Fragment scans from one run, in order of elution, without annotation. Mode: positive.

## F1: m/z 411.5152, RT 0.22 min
Large (> 30 %) | 216.122, 218.984
Medium (10–30 %) | 198.112, 200.974, 219.983, 220.982, 234.132
Small (≤ 10 %) | 84.082, 144.980, 162.993, 182.963, 190.989, 191.990, 201.973, 202.971, 217.126, 221.983, 232.118, 314.952, 332.963, 377.188, 395.204

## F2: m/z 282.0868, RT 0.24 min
Large (> 30 %) | 127.037, 143.019, 155.020, 161.029, 173.029, 185.030, 203.038
Medium (10–30 %) | 85.029, 97.026, 132.033, 144.022, 145.036, 147.039, 153.038, 162.040, 167.019, 174.033, 175.028, 183.047, 191.041, 192.055, 221.049

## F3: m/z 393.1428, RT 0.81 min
Large (> 30 %) | 147.033, 165.043, 175.027, 193.038, 211.048, 265.095
Medium (10–30 %) | 129.023, 157.018, 201.079, 203.052, 212.090, 219.088, 229.067, 247.085, 293.090, 311.100
Small (≤ 10 %) | 179.049, 203.020, 215.016, 221.028, 266.100, 376.145

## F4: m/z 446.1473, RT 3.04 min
Large (> 30 %) | 131.048
Medium (10–30 %) | 103.054, 132.051, 146.028, 153.000, 163.074, 195.047, 200.139
Small (≤ 10 %) | 136.070, 149.059, 154.008, 164.074, 183.109, 213.158, 235.142, 248.057, 266.073, 267.067, 333.126

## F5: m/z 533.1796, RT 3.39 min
Large (> 30 %) | 161.059, 193.085
Medium (10–30 %) | 133.064, 162.063, 257.058
Small (≤ 10 %) | 105.069, 134.066, 143.116, 179.048, 194.090, 201.122, 203.046, 227.046, 245.055, 269.057, 287.065, 305.078, 323.090

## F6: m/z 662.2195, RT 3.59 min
Large (> 30 %) | 161.059, 193.084, 386.099
Medium (10–30 %) | 133.064, 162.060, 194.088, 208.058, 238.068, 256.079, 274.091, 416.111, 434.122, 452.132, 622.025
Small (≤ 10 %) | 130.050, 257.086, 308.085, 387.103, 470.138, 578.177, 644.203, 662.225

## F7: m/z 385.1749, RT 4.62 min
Large (> 30 %) | 385.175
Medium (10–30 %) | 255.109
Small (≤ 10 %) | 311.098, 367.162

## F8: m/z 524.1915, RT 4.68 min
Large (> 30 %) | 193.084
Medium (10–30 %) | 149.059, 165.090, 177.054, 194.089, 209.079
Small (≤ 10 %) | 105.074, 118.038, 133.065, 150.066, 151.068, 153.088, 161.066, 163.037, 167.069, 178.061, 181.085, 182.092, 191.069, 192.075, 210.086, 223.040

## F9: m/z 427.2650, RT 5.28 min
Large (> 30 %) | 427.265
Small (≤ 10 %) | 380.202, 408.201

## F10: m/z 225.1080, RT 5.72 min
Large (> 30 %) | 149.022
Medium (10–30 %) | 121.029, 150.024
Small (≤ 10 %) | 167.032

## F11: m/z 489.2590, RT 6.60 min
Large (> 30 %) | 184.072
Medium (10–30 %) | 104.106
Small (≤ 10 %) | 86.096, 124.998, 258.106, 311.257, 476.311

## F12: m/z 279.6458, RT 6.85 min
Large (> 30 %) | 131.001, 133.063, 136.930, 149.011, 184.071
Medium (10–30 %) | 86.094, 95.086, 98.973, 104.105, 105.069, 112.990, 121.099, 124.999, 154.942, 156.032, 162.944, 167.023, 180.959, 190.959, 198.966, 210.972, 216.979

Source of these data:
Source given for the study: food metagenome
Mass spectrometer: maXis
Material: baby food mashed banana
Method: dilution 1x
Data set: GFOP - subsets - Qemistree
